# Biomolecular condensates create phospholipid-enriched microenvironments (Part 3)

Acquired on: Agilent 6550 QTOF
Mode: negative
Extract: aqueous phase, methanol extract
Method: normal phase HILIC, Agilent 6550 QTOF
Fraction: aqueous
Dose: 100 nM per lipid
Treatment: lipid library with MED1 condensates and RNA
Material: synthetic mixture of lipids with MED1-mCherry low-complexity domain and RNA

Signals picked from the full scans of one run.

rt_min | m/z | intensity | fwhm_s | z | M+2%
10.59 | 318.858 | 4.2e4 | 5 | - | -
10.61 | 164.012 | 4.9e5 | 9 | 2 | -
10.61 | 122.970 | 7.6e4 | 11 | - | -
10.61 | 643.102 | 6.3e4 | 6 | - | -
10.62 | 329.031 | 2.3e6 | 9 | 1 | 2
10.62 | 659.068 | 1.6e5 | 7 | - | -
10.62 | 935.193 | 7.5e4 | 6 | - | -
10.62 | 329.533 | 6.1e4 | 4 | - | -
10.62 | 333.027 | 4.5e4 | 6 | - | -
10.65 | 621.122 | 9.4e5 | 11 | 1 | 6
10.65 | 951.159 | 2.5e5 | 8 | 1 | -
10.65 | 1281.196 | 4.0e4 | 4 | - | -
10.69 | 913.213 | 5.6e5 | 12 | 1 | 11
10.82 | 291.087 | 2.6e7 | 428 | - | -
10.85 | 247.094 | 2.2e5 | 26 | - | -
10.90 | 292.088 | 1.0e7 | 28 | 1 | 2
11.00 | 233.078 | 4.3e5 | 7 | - | -
11.00 | 215.068 | 3.7e5 | 7 | - | -
11.04 | 122.970 | 1.6e6 | 15 | - | -
11.04 | 123.969 | 7.7e4 | 14 | - | -
11.05 | 124.967 | 5.9e4 | 15 | - | -
11.05 | 240.908 | 4.2e4 | 12 | - | -
11.07 | 180.941 | 1.0e5 | 18 | - | -
11.09 | 286.911 | 4.2e4 | 14 | - | -
11.13 | 284.915 | 1.0e5 | 19 | - | -
11.15 | 98.972 | 8.7e4 | 53 | - | -
11.18 | 178.945 | 5.3e4 | 32 | - | -
11.25 | 1034.991 | 4.4e4 | 137 | - | -
11.32 | 176.949 | 5.1e4 | 79 | - | -
11.35 | 637.093 | 6.9e4 | 113 | - | -
11.35 | 415.063 | 4.8e4 | 60 | - | -
11.46 | 204.942 | 5.0e4 | 67 | - | -
11.52 | 605.156 | 2.2e5 | 140 | 1 | -
11.66 | 389.051 | 7.8e4 | 57 | - | -
11.73 | 201.949 | 4.6e4 | 102 | - | -
11.80 | 216.962 | 4.6e4 | 104 | - | -
11.81 | 202.946 | 2.3e5 | 103 | - | -
11.81 | 248.973 | 2.3e5 | 395 | - | -
11.85 | 283.264 | 5.8e4 | 302 | - | -
11.91 | 255.233 | 5.8e4 | 336 | - | -
11.95 | 313.065 | 5.1e4 | 177 | - | -
12.01 | 175.073 | 3.6e5 | 11 | - | -
12.01 | 157.062 | 1.1e5 | 11 | - | -
12.04 | 289.279 | 4.4e4 | 22 | - | -
12.31 | 344.998 | 5.2e4 | 266 | - | -
12.54 | 291.151 | 1.9e6 | 95 | - | -
12.64 | 351.050 | 2.4e5 | 293 | - | -
12.84 | 369.061 | 2.2e5 | 290 | - | -
12.86 | 333.039 | 5.5e4 | 284 | - | -
12.99 | 352.052 | 4.2e4 | 247 | - | -
13.00 | 289.275 | 4.8e4 | 7 | - | -
13.15 | 370.062 | 4.0e4 | 228 | - | -
13.66 | 289.272 | 4.9e4 | 10 | - | -
13.83 | 340.001 | 5.7e4 | 308 | - | -
14.57 | 473.034 | 8.8e4 | 270 | - | -
14.86 | 389.051 | 1.0e5 | 268 | - | -
14.86 | 289.274 | 5.2e4 | 10 | - | -
14.89 | 491.045 | 5.7e4 | 243 | - | -
15.48 | 391.009 | 2.5e5 | 313 | 1 | -
15.53 | 405.024 | 4.8e4 | 297 | - | -
15.60 | 288.950 | 5.1e4 | 271 | - | -
16.00 | 289.277 | 5.1e4 | 13 | - | -
16.15 | 195.906 | 4.1e4 | 120 | - | -
16.25 | 315.042 | 3.5e5 | 290 | 1 | -
16.25 | 194.906 | 2.3e5 | 160 | - | -
16.36 | 484.879 | 4.2e4 | 91 | - | -
16.48 | 289.279 | 5.3e4 | 16 | - | -
16.64 | 380.905 | 7.9e4 | 139 | - | -
16.69 | 336.899 | 9.3e4 | 185 | - | -
16.81 | 350.914 | 8.0e4 | 132 | - | -
16.81 | 272.937 | 4.4e4 | 109 | - | -
16.89 | 258.921 | 6.7e4 | 157 | - | -
17.09 | 307.104 | 1.5e5 | 166 | - | -
17.11 | 262.069 | 6.7e4 | 345 | - | -
17.19 | 305.100 | 7.8e6 | 148 | 1 | -
17.24 | 290.099 | 2.1e5 | 40 | - | -
17.34 | 343.996 | 7.4e6 | 20 | 1 | 2
17.34 | 342.000 | 4.1e5 | 21 | 1 | -
17.34 | 319.115 | 1.9e5 | 31 | 1 | -
17.42 | 405.159 | 4.1e4 | 27 | 1 | -
17.44 | 171.067 | 2.4e5 | 31 | 1 | -
17.45 | 116.929 | 7.8e4 | 30 | - | -
17.49 | 483.136 | 1.2e5 | 16 | 1 | 15
17.49 | 208.935 | 6.3e4 | 16 | - | -
17.49 | 467.140 | 3.9e4 | 16 | 1 | 18
17.52 | 117.019 | 2.2e5 | 19 | 1 | -
17.52 | 497.151 | 3.9e4 | 19 | 1 | 17
17.54 | 61.988 | 7.2e4 | 22 | - | -
17.54 | 103.004 | 4.9e4 | 18 | - | -
18.02 | 357.029 | 1.1e5 | 114 | - | -
18.02 | 113.022 | 4.3e4 | 106 | - | -
18.05 | 469.029 | 5.4e4 | 50 | - | -
18.07 | 349.063 | 3.9e4 | 145 | - | -
18.10 | 439.032 | 5.9e4 | 82 | - | -
18.10 | 176.984 | 5.2e4 | 110 | - | -
18.11 | 223.020 | 5.0e5 | 74 | 1 | 2
18.13 | 305.023 | 4.1e5 | 62 | 1 | 3
18.13 | 239.129 | 7.0e4 | 120 | - | -
18.16 | 141.018 | 6.0e6 | 90 | 1 | 1
18.16 | 387.026 | 1.7e5 | 54 | 1 | -
18.31 | 251.129 | 4.9e4 | 174 | - | -
18.35 | 335.047 | 2.0e5 | 172 | - | -
18.51 | 1034.991 | 5.5e4 | 188 | - | -
18.53 | 254.961 | 5.1e4 | 134 | - | -
18.69 | 123.012 | 4.9e4 | 166 | - | -
18.84 | 61.988 | 6.9e4 | 31 | - | -
18.88 | 103.004 | 5.5e4 | 25 | - | -
18.88 | 276.969 | 4.1e4 | 20 | - | -
18.89 | 117.019 | 2.6e5 | 25 | 1 | -
18.89 | 200.989 | 1.1e5 | 132 | 1 | -
18.89 | 188.973 | 4.5e4 | 138 | - | -
18.91 | 172.958 | 6.0e5 | 160 | - | -
18.91 | 186.974 | 4.7e5 | 134 | - | -
18.91 | 174.956 | 6.4e4 | 140 | - | -
18.91 | 277.181 | 4.4e4 | 182 | 1 | -
18.93 | 94.981 | 2.5e5 | 238 | - | -
18.93 | 173.958 | 6.2e4 | 147 | - | -
18.93 | 232.979 | 5.7e4 | 137 | - | -
18.93 | 467.140 | 4.8e4 | 22 | 1 | 16
18.93 | 168.964 | 4.3e4 | 137 | - | -
18.94 | 154.948 | 1.1e5 | 150 | - | -
18.94 | 116.929 | 8.7e4 | 34 | - | -
18.96 | 497.151 | 4.7e4 | 26 | - | -
18.98 | 155.002 | 4.1e5 | 705 | - | -
18.98 | 483.136 | 1.5e5 | 25 | 1 | 15
18.98 | 169.018 | 1.2e5 | 568 | - | -
18.98 | 208.935 | 7.1e4 | 21 | - | -
18.98 | 187.974 | 5.2e4 | 130 | - | -
18.99 | 108.997 | 2.0e5 | 194 | - | -
19.01 | 294.179 | 4.5e4 | 82 | 1 | -
19.02 | 171.067 | 2.7e5 | 52 | 1 | -
19.04 | 76.970 | 5.1e4 | 229 | - | -
19.11 | 327.081 | 8.6e4 | 179 | - | -
19.12 | 319.115 | 2.7e5 | 66 | 1 | -
19.12 | 405.159 | 5.8e4 | 64 | 1 | -
19.16 | 315.042 | 4.7e5 | 331 | - | -
19.17 | 313.065 | 3.9e5 | 189 | - | -
19.24 | 314.068 | 4.8e4 | 187 | - | -
19.26 | 316.045 | 5.7e4 | 314 | - | -
19.42 | 145.540 | 4.5e4 | 144 | - | -
19.47 | 123.044 | 6.2e4 | 149 | - | -
19.50 | 194.906 | 2.0e5 | 347 | - | -
19.50 | 262.068 | 6.5e4 | 162 | - | -
19.52 | 145.039 | 3.4e5 | 160 | - | -
19.98 | 293.089 | 5.9e5 | 200 | - | -
20.17 | 351.050 | 4.8e4 | 164 | - | -
20.18 | 294.091 | 5.9e4 | 196 | - | -
20.20 | 291.086 | 2.2e7 | 217 | 1 | -
20.32 | 247.094 | 7.5e4 | 196 | - | -
21.84 | 343.996 | 1.9e6 | 205 | - | -
21.85 | 345.999 | 5.3e4 | 207 | - | -
21.94 | 344.998 | 2.4e5 | 212 | - | -
21.97 | 342.000 | 1.1e5 | 213 | - | -
22.32 | 291.154 | 9.9e5 | 7 | - | -
22.81 | 292.946 | 5.7e4 | 241 | - | -
22.83 | 362.895 | 4.2e4 | 169 | - | -
22.85 | 276.932 | 7.2e4 | 232 | - | -
22.85 | 544.847 | 6.1e4 | 159 | 1 | -
22.85 | 260.919 | 5.0e4 | 228 | - | -
22.88 | 292.892 | 1.3e5 | 250 | - | -
22.88 | 234.923 | 4.3e4 | 271 | - | -
22.89 | 272.937 | 1.9e5 | 242 | - | -
22.89 | 440.873 | 1.8e5 | 178 | - | -
22.89 | 337.898 | 1.1e5 | 221 | - | -
22.89 | 338.897 | 7.8e4 | 217 | - | -
22.89 | 486.878 | 6.7e4 | 131 | - | -
22.89 | 543.850 | 4.2e4 | 146 | - | -
22.89 | 396.866 | 3.9e4 | 186 | - | -
22.91 | 335.902 | 1.1e5 | 213 | - | -
22.91 | 310.902 | 9.5e4 | 251 | - | -
22.91 | 439.876 | 8.4e4 | 171 | - | -
22.91 | 257.925 | 7.3e4 | 237 | - | -
22.93 | 259.921 | 5.6e4 | 229 | - | -
22.95 | 273.937 | 4.0e4 | 209 | - | -
22.96 | 350.915 | 5.1e5 | 215 | 1 | -
22.96 | 336.899 | 4.6e5 | 226 | - | -
22.96 | 381.906 | 1.4e5 | 162 | - | -
22.96 | 441.873 | 6.0e4 | 170 | - | -
22.98 | 394.922 | 2.1e5 | 146 | - | -
22.98 | 483.883 | 2.0e5 | 131 | - | -
22.98 | 349.918 | 1.2e5 | 210 | - | -
22.98 | 393.925 | 9.6e4 | 147 | - | -
22.98 | 340.000 | 7.8e4 | 155 | - | -
22.98 | 271.940 | 4.8e4 | 223 | - | -
22.98 | 692.828 | 4.5e4 | 124 | 1 | -
22.98 | 691.830 | 4.3e4 | 124 | - | -
23.00 | 484.880 | 2.9e5 | 144 | 1 | -
23.00 | 379.909 | 2.3e5 | 166 | - | -
23.00 | 246.940 | 1.5e5 | 301 | - | -
23.00 | 588.854 | 1.1e5 | 122 | 1 | 29
23.00 | 454.888 | 5.1e4 | 164 | - | -
23.00 | 233.925 | 4.8e4 | 259 | - | -
23.00 | 497.898 | 4.7e4 | 111 | - | -
23.00 | 396.919 | 4.0e4 | 132 | - | -
23.01 | 258.921 | 2.6e5 | 242 | - | -
23.01 | 364.930 | 1.2e5 | 224 | - | -
23.01 | 587.856 | 9.5e4 | 124 | - | -
23.01 | 352.912 | 8.8e4 | 209 | - | -
23.01 | 498.895 | 7.2e4 | 109 | - | -
23.01 | 316.944 | 6.2e4 | 167 | - | -
